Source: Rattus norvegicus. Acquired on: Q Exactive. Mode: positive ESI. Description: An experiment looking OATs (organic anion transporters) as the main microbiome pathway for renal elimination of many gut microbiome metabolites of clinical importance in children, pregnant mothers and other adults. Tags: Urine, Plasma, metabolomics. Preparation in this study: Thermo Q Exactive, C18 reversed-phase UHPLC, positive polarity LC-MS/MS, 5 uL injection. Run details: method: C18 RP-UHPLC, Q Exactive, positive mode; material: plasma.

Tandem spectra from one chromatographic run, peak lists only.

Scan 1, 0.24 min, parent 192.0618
[82.014|3 82.945|10 100.024|7 110.009|12 118.035|2 128.019|100 129.020|15 146.030|17 147.031|3 151.035|12]

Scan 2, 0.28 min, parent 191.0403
[62.982|2 80.948|100 82.945|65 90.977|9 110.009|3 128.019|21 146.030|3 151.036|3 191.040|9]

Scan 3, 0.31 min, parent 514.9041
[80.948|26 96.922|30 98.919|33 104.107|20 162.013|22 164.921|27 219.027|24 220.067|100 221.019|29 280.092|49]

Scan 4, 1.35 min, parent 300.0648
[105.034|7 192.033|28 194.018|19 210.044|61 236.023|100 245.029|25 254.033|89 255.038|8 272.274|6 277.050|9]

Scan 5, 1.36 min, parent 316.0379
[105.034|87 150.984|7 208.006|35 209.984|41 210.988|5 216.123|24 221.985|19 227.995|19 231.022|100 232.024|10]

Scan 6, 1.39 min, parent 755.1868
[192.033|25 210.044|50 236.023|51 254.033|63 255.036|8 327.102|31 397.071|100 398.073|20 415.082|40 438.098|11]

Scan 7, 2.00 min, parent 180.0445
[56.965|60 97.991|36 98.984|20 105.033|100 106.037|10 113.964|5 116.002|17 139.018|6 139.982|9 140.068|40]

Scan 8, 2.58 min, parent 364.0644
[57.071|7 195.033|33 213.044|56 258.995|9 277.005|100 278.009|7 295.016|71 300.021|52 318.031|26 323.037|9]

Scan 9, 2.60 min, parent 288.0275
[76.013|3 167.045|28 191.179|4 247.001|100 248.003|16 288.026|4]

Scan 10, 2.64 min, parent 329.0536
[167.044|14 247.001|100 248.005|11 288.027|4]

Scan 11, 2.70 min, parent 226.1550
[84.960|50 90.977|13 98.987|15 116.997|16 125.986|14 143.997|16 144.992|50 156.077|100 163.003|82 186.018|59]

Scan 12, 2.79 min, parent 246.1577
[83.060|2 124.087|5 163.003|3 178.120|17 205.131|100 206.135|12 246.157|3]

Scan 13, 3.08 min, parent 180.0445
[56.965|100 74.097|6 97.991|58 98.984|36 105.034|46 116.002|21 116.972|4 139.018|24 140.068|60 169.977|4]

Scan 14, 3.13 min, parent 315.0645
[210.113|3 228.033|6 234.050|15 246.044|100 246.068|6 247.048|9 252.061|5 264.055|24 269.059|57 270.064|6]

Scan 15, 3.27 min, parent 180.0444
[56.965|100 97.991|56 98.984|42 105.034|51 116.002|21 116.972|9 120.015|8 120.044|71 139.018|30 140.068|50]

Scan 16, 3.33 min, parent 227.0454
[84.960|77 90.977|36 128.951|43 144.992|69 163.003|100 163.940|85 169.977|30 181.951|36 186.019|95 186.956|85]

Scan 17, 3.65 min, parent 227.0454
[84.960|57 90.977|23 98.987|23 128.951|38 144.992|49 163.003|72 163.940|69 181.951|36 186.019|100 186.956|81]

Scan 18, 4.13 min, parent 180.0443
[56.965|100 97.991|63 98.984|82 105.034|69 116.002|20 116.972|9 120.015|10 139.018|36 139.988|16 140.068|36]

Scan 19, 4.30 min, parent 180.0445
[56.965|100 97.991|59 98.984|70 99.091|8 105.033|80 116.002|20 116.971|9 139.018|31 139.988|16 140.068|49]

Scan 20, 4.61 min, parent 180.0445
[56.965|100 97.991|60 98.984|84 105.034|82 116.002|25 116.972|13 120.015|13 139.018|35 139.988|31 140.068|47]

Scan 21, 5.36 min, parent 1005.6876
[70.103|4 86.096|5 104.107|27 184.073|100 192.025|4 256.872|5 311.989|4 524.369|20]

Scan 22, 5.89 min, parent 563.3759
[81.044|8 91.925|10 98.926|8 117.095|7 117.878|7 172.067|7 383.932|7 455.657|9 508.323|8 563.375|100]
